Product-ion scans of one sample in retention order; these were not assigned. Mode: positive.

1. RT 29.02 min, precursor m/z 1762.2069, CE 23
[179.5294 | 83%; 460.2851 | 80%; 493.0943 | 92%; 1405.7800 | 100%]

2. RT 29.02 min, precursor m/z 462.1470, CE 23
[56.9545 | 95%; 98.9852 | 100%; 104.8751 | 86%; 182.9733 | 95%; 188.0205 | 83%; 265.2582 | 86%; 430.2538 | 90%]

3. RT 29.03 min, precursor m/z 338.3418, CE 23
[64.9376 | 32%; 261.1624 | 34%; 336.2527 | 34%; 338.3418 | 100%]

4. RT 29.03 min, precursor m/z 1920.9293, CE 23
[150.2054 | 90%; 157.4675 | 79%; 169.4378 | 77%; 173.1486 | 73%; 249.1707 | 79%; 341.2052 | 73%; 439.1284 | 90%; 439.7520 | 77%; 504.2427 | 100%; 513.6757 | 88%; 565.6786 | 81%; 690.3319 | 76%; 1228.4977 | 80%; 1901.6802 | 97%]

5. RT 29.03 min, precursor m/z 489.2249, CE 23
[58.0823 | 8%; 84.9958 | 7%; 196.1330 | 8%; 217.9909 | 7%; 218.8688 | 8%; 264.9125 | 9%; 328.0735 | 8%; 338.9077 | 7%; 346.6647 | 8%; 489.2246 | 100%]

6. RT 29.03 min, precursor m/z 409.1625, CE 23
[79.9708 | 25%; 137.8182 | 26%; 147.9790 | 31%; 326.3093 | 30%; 409.1624 | 100%]

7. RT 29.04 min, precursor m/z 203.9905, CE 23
[49.0477 | 19%; 56.0161 | 19%; 65.9809 | 18%; 82.9412 | 19%; 101.0414 | 18%; 203.9910 | 100%]

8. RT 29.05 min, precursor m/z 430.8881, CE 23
[70.9594 | 44%; 72.9548 | 46%; 82.0999 | 40%; 84.0249 | 48%; 120.8511 | 47%; 206.7685 | 37%; 238.1228 | 40%; 276.9416 | 37%; 361.0263 | 100%]

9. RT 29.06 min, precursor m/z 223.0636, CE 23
[152.1676 | 15%; 223.0636 | 100%]

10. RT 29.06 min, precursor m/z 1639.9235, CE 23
[176.0306 | 84%; 211.3858 | 77%; 257.9138 | 78%; 558.7101 | 79%; 741.6702 | 87%; 1335.0148 | 100%]

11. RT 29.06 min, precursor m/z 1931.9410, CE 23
[157.1358 | 96%; 312.6919 | 86%; 329.2523 | 83%; 822.9498 | 94%; 997.1219 | 100%]

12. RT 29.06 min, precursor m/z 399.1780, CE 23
[104.1313 | 3%; 108.0336 | 3%; 140.8317 | 3%; 161.0208 | 2%; 280.0514 | 3%; 399.1778 | 100%]

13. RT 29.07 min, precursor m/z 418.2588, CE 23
[60.0826 | 100%; 72.9455 | 90%; 117.9052 | 85%; 244.7534 | 83%; 309.1449 | 80%]

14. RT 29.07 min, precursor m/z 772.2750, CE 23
[200.8202 | 69%; 239.0956 | 100%; 295.1030 | 74%; 449.0383 | 69%; 696.6363 | 66%]

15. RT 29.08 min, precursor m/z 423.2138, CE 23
[166.9450 | 96%; 206.8923 | 90%; 235.2255 | 100%; 237.0589 | 89%]

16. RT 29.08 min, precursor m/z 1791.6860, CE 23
[188.5322 | 85%; 279.0253 | 77%; 327.7793 | 93%; 916.2330 | 86%; 1609.9799 | 100%]

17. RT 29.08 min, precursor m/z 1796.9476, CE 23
[258.1201 | 80%; 418.3583 | 100%; 535.9525 | 88%; 1452.4410 | 86%]

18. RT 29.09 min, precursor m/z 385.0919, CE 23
[60.3054 | 10%; 96.1194 | 14%; 221.6055 | 11%; 271.5461 | 11%; 385.0916 | 100%]

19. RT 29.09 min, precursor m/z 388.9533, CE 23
[154.1984 | 67%; 203.0703 | 68%; 244.7877 | 73%; 266.1971 | 100%; 341.1962 | 80%; 348.7981 | 75%]

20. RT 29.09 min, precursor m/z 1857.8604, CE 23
[167.7076 | 67%; 180.0465 | 65%; 401.2864 | 90%; 407.2870 | 75%; 562.3257 | 80%; 581.8806 | 85%; 831.7200 | 80%; 1706.9497 | 100%]

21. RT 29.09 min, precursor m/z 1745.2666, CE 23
[492.6365 | 79%; 642.3395 | 90%; 813.0952 | 88%; 1617.3473 | 100%]

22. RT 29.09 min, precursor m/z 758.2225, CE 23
[80.9481 | 5%; 107.9671 | 4%; 112.8747 | 4%; 129.0295 | 4%; 149.0450 | 10%; 167.0556 | 13%; 221.0847 | 14%; 225.0438 | 11%; 239.0953 | 22%; 281.0507 | 31%; 295.1029 | 7%; 299.0616 | 100%; 341.0182 | 9%; 355.0694 | 29%; 359.0291 | 30%; 362.2135 | 4%; 415.0366 | 35%; 429.0877 | 54%; 475.0024 | 5%; 503.1078 | 53%]

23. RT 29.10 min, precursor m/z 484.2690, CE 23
[79.9977 | 87%; 84.1146 | 95%; 126.8912 | 81%; 144.0199 | 84%; 160.1033 | 76%; 192.8742 | 100%; 204.7861 | 88%; 249.2744 | 84%]

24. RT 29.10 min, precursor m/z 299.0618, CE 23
[62.0154 | 80%; 82.8891 | 89%; 132.1282 | 92%; 198.1218 | 100%; 297.0891 | 89%]

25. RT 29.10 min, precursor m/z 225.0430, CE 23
[52.0597 | 61%; 133.0185 | 57%; 146.0333 | 53%; 159.9428 | 56%; 225.0427 | 100%]

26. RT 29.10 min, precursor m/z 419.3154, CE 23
[154.8647 | 78%; 195.8259 | 87%; 246.1564 | 90%; 266.1405 | 100%; 361.7577 | 84%; 373.3525 | 91%]

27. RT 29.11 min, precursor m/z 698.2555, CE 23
[98.9600 | 33%; 109.0544 | 33%; 201.9734 | 34%; 210.1346 | 37%; 211.8105 | 37%; 239.0951 | 100%; 295.1027 | 78%; 369.1224 | 59%; 642.1281 | 38%]

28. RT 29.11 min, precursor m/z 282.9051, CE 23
[58.9638 | 96%; 60.6044 | 83%; 65.8279 | 84%; 70.6347 | 74%; 76.1419 | 100%; 87.7919 | 80%; 122.2952 | 78%; 187.4797 | 89%; 196.2495 | 81%]

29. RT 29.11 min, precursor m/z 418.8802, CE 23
[88.0120 | 62%; 90.9258 | 62%; 90.9764 | 100%; 176.1424 | 58%; 234.0966 | 65%; 253.9384 | 70%; 255.1433 | 64%; 409.9638 | 77%]

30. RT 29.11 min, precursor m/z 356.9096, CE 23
[110.1247 | 44%; 176.9031 | 43%; 181.9366 | 47%; 287.0076 | 100%; 300.2129 | 40%; 354.0356 | 41%]

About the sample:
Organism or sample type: Homo sapiens
MS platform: Thermo Orbitrap Exploris 240
Study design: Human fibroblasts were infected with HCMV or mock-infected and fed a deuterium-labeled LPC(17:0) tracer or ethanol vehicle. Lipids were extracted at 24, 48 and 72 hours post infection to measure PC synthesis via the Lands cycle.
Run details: time: 48 hours post infection; strain: HFF-hTERT fibroblasts; treatment: HCMV infection (TB40/E-GFP); material: cultured fibroblast cells
Data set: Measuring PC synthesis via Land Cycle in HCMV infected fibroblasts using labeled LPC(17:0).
